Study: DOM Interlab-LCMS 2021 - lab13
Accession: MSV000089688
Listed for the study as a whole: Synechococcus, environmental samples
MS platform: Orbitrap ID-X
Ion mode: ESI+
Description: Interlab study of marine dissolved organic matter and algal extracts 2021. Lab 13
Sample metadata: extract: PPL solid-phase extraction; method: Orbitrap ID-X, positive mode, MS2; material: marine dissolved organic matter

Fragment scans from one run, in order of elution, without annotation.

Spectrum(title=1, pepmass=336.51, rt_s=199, mz_array=[60.95, 89.15, 114.20, 151.25, 173.54, 208.34, 263.36, 277.39, 291.42, 295.42, 305.41, 318.45, 319.44, 321.70, 336.44, 336.48, 336.51, 336.55], intensity_array=[23, 51, 41, 42, 110, 66, 86, 41, 55, 45, 57, 41, 175, 24, 44, 208, 1000, 929])

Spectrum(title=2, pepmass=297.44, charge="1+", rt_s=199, mz_array=[110.17, 114.20, 161.26, 173.54, 178.26, 188.29, 190.31, 192.29, 233.16, 233.36, 251.19, 256.52, 279.41, 279.51, 280.40, 297.40, 297.44, 297.48], intensity_array=[189, 153, 93, 251, 96, 100, 143, 93, 150, 280, 200, 156, 215, 108, 183, 128, 1000, 475])

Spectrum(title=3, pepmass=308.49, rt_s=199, mz_array=[59.11, 69.10, 137.20, 173.55, 176.28, 218.33, 248.37, 249.37, 262.44, 263.40, 268.15, 277.39, 291.39, 291.42, 308.42, 308.45, 308.49, 308.53], intensity_array=[40, 20, 43, 56, 31, 35, 34, 52, 56, 37, 17, 50, 40, 187, 67, 211, 1000, 77])

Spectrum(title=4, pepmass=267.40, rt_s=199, mz_array=[103.14, 112.19, 124.20, 179.29, 182.20, 189.29, 190.31, 207.31, 207.32, 207.35, 217.31, 222.37, 235.34, 235.38, 249.37, 250.35, 267.40, 267.43], intensity_array=[46, 95, 490, 98, 35, 153, 283, 76, 101, 77, 217, 452, 338, 223, 127, 104, 1000, 794])

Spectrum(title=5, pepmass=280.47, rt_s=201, mz_array=[85.04, 138.26, 173.54, 180.28, 196.33, 207.32, 216.27, 220.28, 234.15, 234.30, 262.44, 263.40, 280.37, 280.40, 280.41, 280.43, 280.47, 280.50], intensity_array=[41, 51, 30, 26, 48, 34, 108, 40, 27, 53, 25, 47, 79, 88, 63, 244, 1000, 57])

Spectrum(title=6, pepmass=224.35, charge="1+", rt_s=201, mz_array=[57.00, 58.12, 60.14, 79.13, 91.14, 93.16, 98.07, 114.08, 121.18, 132.11, 142.10, 150.28, 160.13, 165.22, 206.32, 224.31, 224.35, 224.39], intensity_array=[81, 103, 72, 193, 102, 660, 82, 923, 234, 173, 511, 76, 242, 411, 80, 156, 1000, 710])

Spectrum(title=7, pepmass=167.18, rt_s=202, mz_array=[57.02, 79.13, 85.04, 93.16, 103.07, 107.19, 121.10, 121.18, 126.11, 139.21, 144.14, 149.21, 167.24, 167.27], intensity_array=[80, 56, 1000, 47, 215, 52, 108, 45, 43, 67, 42, 55, 120, 42])

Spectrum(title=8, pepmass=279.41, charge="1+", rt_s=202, mz_array=[57.13, 149.17, 172.09, 188.28, 198.24, 201.25, 216.13, 216.27, 217.35, 219.27, 233.36, 234.34, 247.35, 261.38, 262.37, 279.37, 279.41, 279.45], intensity_array=[42, 201, 59, 31, 45, 97, 64, 81, 52, 337, 84, 34, 88, 276, 50, 1000, 720, 107])

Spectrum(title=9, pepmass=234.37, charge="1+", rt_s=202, mz_array=[72.12, 74.13, 83.13, 86.15, 110.17, 111.15, 114.17, 116.19, 128.20, 152.22, 160.26, 170.25, 189.11, 202.31, 212.15, 234.34, 234.38, 234.42], intensity_array=[156, 142, 102, 95, 448, 88, 148, 175, 255, 209, 98, 88, 113, 299, 153, 183, 1000, 183])

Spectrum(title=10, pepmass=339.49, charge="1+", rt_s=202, mz_array=[86.07, 114.20, 173.54, 226.33, 303.43, 304.38, 307.43, 321.43, 321.46, 322.41, 322.45, 322.48, 323.45, 339.40, 339.45, 339.49, 339.53, 339.57], intensity_array=[46, 72, 191, 71, 132, 96, 108, 134, 123, 131, 143, 84, 96, 43, 182, 1000, 512, 183])

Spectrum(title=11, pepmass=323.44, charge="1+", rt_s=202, mz_array=[146.84, 146.85, 173.54, 220.33, 245.34, 260.35, 263.36, 273.36, 277.39, 287.39, 291.39, 291.42, 305.41, 305.45, 306.40, 323.44, 323.48, 323.52], intensity_array=[43, 41, 64, 75, 56, 67, 83, 65, 54, 137, 75, 66, 246, 170, 100, 809, 1000, 294])

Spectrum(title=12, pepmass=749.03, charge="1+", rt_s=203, mz_array=[92.69, 97.54, 101.86, 128.20, 157.87, 169.14, 173.54, 173.55, 185.28, 186.25, 209.34, 214.41, 225.25, 301.21, 305.57, 410.95, 466.88, 637.86], intensity_array=[56, 58, 62, 65, 71, 67, 1000, 197, 287, 72, 73, 90, 84, 84, 85, 87, 123, 113])
